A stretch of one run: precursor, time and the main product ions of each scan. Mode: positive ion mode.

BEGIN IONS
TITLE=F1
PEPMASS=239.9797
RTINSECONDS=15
89.9382 37
97.9883 30
99.0173 30
118.0219 29
120.0040 34
121.0220 28
132.9653 33
138.9728 30
141.9658 37
166.0232 44
171.9524 27
180.0011 28
180.9502 33
191.0374 28
192.0482 39
194.0193 100
195.0326 29
197.9393 31
198.9435 44
204.8891 58
209.9541 29
210.9877 31
212.0304 35
217.0490 37
217.9588 26
218.9648 26
221.0221 33
222.0410 29
226.9849 35
227.0359 35
228.9891 29
230.0473 31
231.0415 27
233.0088 35
234.9673 29
238.1648 27
END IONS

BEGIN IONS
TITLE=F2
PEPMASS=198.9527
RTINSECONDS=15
81.9951 4
98.9797 56
106.9877 33
110.0057 33
110.0683 12
112.0249 31
113.9881 100
114.8908 33
124.9459 40
125.9846 21
133.8479 5
135.1010 22
136.9951 31
140.0564 28
143.9932 31
152.0380 36
158.0279 67
159.9923 63
164.0292 34
178.0015 21
179.0922 32
179.2036 10
179.9690 40
180.0652 30
197.0979 59
END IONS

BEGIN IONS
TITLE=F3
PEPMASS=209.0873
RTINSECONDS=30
109.1039 79
128.9844 83
129.1042 69
135.0202 55
141.0947 79
167.2128 52
176.8605 9
178.0575 81
188.9829 100
202.1192 74
207.0950 57
207.1293 62
END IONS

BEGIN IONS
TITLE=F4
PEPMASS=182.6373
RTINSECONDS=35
81.8925 22
90.9414 29
95.0519 18
110.0664 28
116.9371 16
124.0578 16
126.1323 3
128.0144 34
137.0256 18
138.0665 25
140.9742 20
141.9738 26
145.0194 23
147.0036 29
147.0808 19
165.0582 47
166.0645 26
181.0361 16
181.0689 100
END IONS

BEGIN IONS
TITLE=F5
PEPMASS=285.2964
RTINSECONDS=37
127.9964 58
142.0893 81
155.1358 59
160.9725 85
179.0786 100
188.0675 85
195.1218 58
202.2125 61
204.7846 39
205.1236 76
210.1245 92
216.2085 59
225.2071 36
226.0656 61
226.9581 69
227.1951 63
240.9989 54
241.1318 71
244.2475 63
257.1114 32
259.0488 68
265.2578 66
266.9849 81
267.1215 66
268.2611 73
283.1460 63
283.2732 34
END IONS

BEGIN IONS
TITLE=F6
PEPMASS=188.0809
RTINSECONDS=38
103.0357 23
114.1030 62
115.0573 52
117.0576 83
118.0647 100
131.9635 65
141.9636 62
142.9874 59
143.0703 69
144.0782 79
144.1749 45
145.0508 58
145.9270 63
146.0589 94
147.1170 59
147.9751 42
153.0582 41
163.9452 37
169.9750 63
END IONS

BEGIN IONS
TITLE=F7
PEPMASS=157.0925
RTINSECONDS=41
97.0274 83
97.0666 88
105.0677 90
110.0753 90
125.9691 100
128.9504 69
140.1224 19
141.0539 94
141.0876 96
END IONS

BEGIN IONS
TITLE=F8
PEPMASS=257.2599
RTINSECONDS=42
96.0478 57
118.0911 58
128.9856 49
135.0803 47
136.9230 46
141.1254 52
163.0469 52
172.9874 56
175.0690 39
176.0686 49
185.1532 44
189.0074 43
195.1300 42
196.8518 56
197.0249 49
202.1077 48
207.1464 57
209.1159 49
211.0253 49
211.9312 43
213.0331 42
219.0326 47
221.1909 48
235.0090 39
236.8982 38
237.2138 39
237.9684 57
238.0329 49
238.2228 49
239.1446 100
241.0297 70
241.0760 42
241.1162 46
243.1693 43
244.9975 46
255.1271 43
END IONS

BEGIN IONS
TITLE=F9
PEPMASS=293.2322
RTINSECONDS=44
98.0967 43
102.0945 46
107.0722 45
131.0972 25
136.9254 34
140.1107 37
142.1196 39
149.8352 20
160.1307 100
161.1369 42
168.0553 38
172.1013 25
173.0870 44
205.2034 48
216.0651 27
217.9355 32
235.0640 30
248.0503 34
252.9386 37
253.9556 22
274.2227 40
291.1514 36
291.1922 28
END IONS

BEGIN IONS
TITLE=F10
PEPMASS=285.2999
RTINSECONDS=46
97.0649 77
111.0792 55
117.0942 45
125.0751 56
127.9311 66
135.1266 66
139.1161 81
148.9815 45
157.0777 56
163.1461 66
179.1399 48
181.1619 66
183.0956 68
191.1806 79
192.9789 58
194.0004 84
197.0530 79
198.0264 100
199.2155 50
201.1866 55
211.0313 56
215.0572 66
225.0285 66
225.1091 52
226.0754 65
237.2109 66
243.2409 52
247.2424 66
247.8029 95
249.1486 65
252.0374 84
258.2487 76
261.0096 53
266.2603 60
267.2191 47
283.0757 63
END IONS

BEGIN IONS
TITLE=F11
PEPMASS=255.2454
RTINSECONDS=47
95.0499 10
97.1000 42
110.9764 44
121.0966 47
123.1198 100
129.0862 29
137.9800 38
154.9252 37
177.1584 40
187.1653 37
195.0996 51
197.0027 35
207.1064 34
216.1354 12
219.2124 42
229.9661 54
231.0448 20
235.1251 46
237.2231 50
238.1835 57
253.1254 44
END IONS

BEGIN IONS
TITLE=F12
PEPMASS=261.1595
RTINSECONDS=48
97.0157 53
115.9514 53
127.9537 55
132.1026 100
135.0758 54
139.9153 47
149.1176 54
158.9263 42
174.0362 57
174.9984 41
198.1161 53
200.1155 43
214.0807 39
221.0313 43
223.1607 53
239.0228 33
242.0227 43
243.0517 44
243.1013 38
243.1323 40
244.0704 48
244.1219 28
250.9960 42
END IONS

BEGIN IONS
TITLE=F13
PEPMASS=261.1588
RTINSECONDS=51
95.0887 73
132.1060 64
133.1123 77
136.9227 71
143.1064 77
187.1190 82
190.1035 64
195.9706 64
198.1104 54
199.1004 52
203.0142 71
216.0769 21
219.0416 62
242.8066 79
243.2378 100
244.1263 21
246.0704 43
246.0985 68
END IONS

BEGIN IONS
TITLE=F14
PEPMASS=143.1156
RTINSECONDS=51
107.0858 65
111.0373 44
120.0216 47
124.0246 34
125.0986 100
126.9628 25
END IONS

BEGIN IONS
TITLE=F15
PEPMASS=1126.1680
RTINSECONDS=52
115.0595 31
146.0616 44
147.0591 17
188.0621 43
188.0839 38
189.0787 46
191.0376 40
205.0993 31
205.1379 38
307.0928 54
348.9944 73
370.1548 37
445.1104 38
553.8488 48
633.7259 28
687.0187 28
790.9932 28
810.8173 32
830.8926 28
832.1092 18
841.3484 39
866.5872 29
912.6984 22
922.0192 100
923.0143 27
925.8763 11
930.8970 28
932.4095 41
964.0973 25
988.7034 14
995.6111 22
END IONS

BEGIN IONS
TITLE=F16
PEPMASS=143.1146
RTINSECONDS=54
123.9692 37
124.9549 39
125.1006 100
141.0664 56
END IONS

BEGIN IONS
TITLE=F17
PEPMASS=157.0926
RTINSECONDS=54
97.0686 16
109.1455 59
113.9436 43
114.0881 35
120.0238 43
139.0762 55
139.9765 52
141.0915 100
141.9636 48
END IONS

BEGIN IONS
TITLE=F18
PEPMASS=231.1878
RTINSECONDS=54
102.0543 34
115.9599 39
131.1314 36
145.0461 15
151.0411 29
158.9642 34
169.0009 34
172.0570 29
183.1113 46
184.1239 25
189.9856 30
190.0569 47
195.1107 39
197.1257 27
199.0274 4
199.0667 35
207.9637 21
211.0573 26
229.0803 32
229.1187 100
229.1551 27
END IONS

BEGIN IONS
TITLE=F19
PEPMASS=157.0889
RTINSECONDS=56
90.9566 78
93.1274 38
95.0519 68
97.0726 56
105.9939 74
110.0706 85
112.0357 100
115.9643 62
117.9335 68
128.9507 34
137.0979 54
139.0552 65
141.0547 66
141.0926 72
141.9606 66
141.9922 44
155.0120 63
END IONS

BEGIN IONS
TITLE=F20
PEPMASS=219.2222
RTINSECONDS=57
125.9894 25
158.0971 33
165.1017 29
195.9847 12
197.0085 20
198.0294 27
198.9658 12
201.0739 32
201.9638 25
203.1335 23
203.9285 11
206.9062 14
217.1070 100
END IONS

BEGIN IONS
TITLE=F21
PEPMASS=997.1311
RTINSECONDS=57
266.0430 37
500.8001 15
563.9455 32
664.9472 28
667.9835 28
682.1509 30
710.2737 17
732.8696 22
734.3465 43
740.5722 33
775.5883 36
778.4396 21
791.0387 31
834.7642 4
835.9606 26
886.7158 5
914.7506 20
922.0013 100
922.9966 27
944.0287 36
967.4502 27
END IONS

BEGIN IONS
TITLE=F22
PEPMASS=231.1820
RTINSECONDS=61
96.9374 48
116.0779 35
116.9285 20
132.0983 42
132.9563 42
144.9479 29
151.0339 32
158.9590 49
183.1122 31
185.7741 35
188.0813 26
190.9580 23
191.9658 32
192.9812 34
194.1197 36
196.0655 29
229.1193 80
229.1613 100
END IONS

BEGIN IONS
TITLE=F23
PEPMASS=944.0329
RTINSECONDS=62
300.8270 41
306.8420 90
366.1458 78
495.8421 57
576.9639 82
603.8234 100
632.9800 16
705.0800 78
735.8624 73
744.7262 53
759.8950 63
785.7468 96
796.0052 73
804.5569 65
818.0419 86
825.4867 47
872.2914 49
898.9889 84
933.9177 76
END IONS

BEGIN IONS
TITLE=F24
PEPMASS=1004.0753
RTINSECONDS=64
205.0924 42
256.8122 6
360.7848 5
519.9424 12
606.6188 35
634.5230 6
638.9521 26
671.7277 28
690.9786 25
702.4086 31
746.9218 52
754.1894 18
774.3414 52
784.2022 41
792.9201 39
798.8657 24
851.0454 6
932.6166 28
942.7325 34
943.9846 100
944.9767 37
945.1231 18
948.5830 10
957.9531 19
END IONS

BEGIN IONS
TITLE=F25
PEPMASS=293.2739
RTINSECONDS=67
102.0905 18
112.9918 26
122.0402 24
124.0534 17
139.0376 20
160.1340 100
161.1341 26
161.8144 10
170.9130 15
180.0868 10
181.0789 17
183.1010 24
184.0016 17
194.1612 6
203.0738 16
203.1447 18
233.1094 23
241.1813 17
247.0829 15
251.0969 22
252.1070 25
255.1747 20
273.2179 24
274.2196 16
281.9151 27
290.9853 14
END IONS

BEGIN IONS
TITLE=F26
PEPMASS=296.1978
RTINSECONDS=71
92.9181 53
108.9149 22
111.1191 34
150.0181 43
158.2021 23
160.1253 30
165.0607 43
181.0816 30
183.0976 100
184.1042 32
209.0212 34
213.0221 40
227.9277 34
239.2290 38
244.8887 30
249.9535 34
257.2448 37
263.2457 33
272.0949 34
277.1439 11
277.2135 25
279.0621 35
294.2056 28
294.2536 36
END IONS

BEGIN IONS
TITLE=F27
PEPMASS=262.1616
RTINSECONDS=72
132.1013 97
171.1134 43
171.1342 50
174.9878 47
199.0752 100
199.1229 87
205.0496 70
207.0636 67
220.0826 64
224.0445 56
225.1182 80
242.9772 57
245.1005 44
245.2221 57
247.1111 63
260.0299 60
END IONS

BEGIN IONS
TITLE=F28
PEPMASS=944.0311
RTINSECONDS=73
146.0977 8
194.1335 9
232.8633 52
237.1189 85
328.0782 63
454.9469 37
463.9560 62
483.1003 100
493.8099 75
576.1131 31
640.9102 52
656.9193 49
660.8680 9
680.1661 45
721.9732 65
722.7701 49
732.9659 43
735.4841 26
850.7141 8
854.1131 38
858.6740 45
879.9485 48
END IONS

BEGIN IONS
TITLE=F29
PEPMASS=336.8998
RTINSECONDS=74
181.0763 67
182.0524 69
182.0792 52
195.0302 48
199.0780 100
208.0441 94
221.0284 98
223.1102 65
229.8968 100
236.1425 63
274.0879 81
279.0555 73
293.1688 10
317.0204 92
319.0682 50
319.1144 73
319.2886 75
335.2287 79
END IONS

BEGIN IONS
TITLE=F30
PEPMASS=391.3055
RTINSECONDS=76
149.0220 100
179.1082 36
189.1227 41
201.1191 58
279.0824 52
299.0936 31
299.1969 38
301.0344 36
303.0750 28
373.0518 26
373.3439 40
389.1777 25
END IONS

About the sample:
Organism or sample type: Homo sapiens
Instrument: maXis
Study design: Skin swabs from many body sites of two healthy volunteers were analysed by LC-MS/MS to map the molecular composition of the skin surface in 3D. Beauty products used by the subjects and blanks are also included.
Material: skin swab
Extract: ethanol-water (1:1)
Method: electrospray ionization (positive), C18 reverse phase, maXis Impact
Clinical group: healthy
Project: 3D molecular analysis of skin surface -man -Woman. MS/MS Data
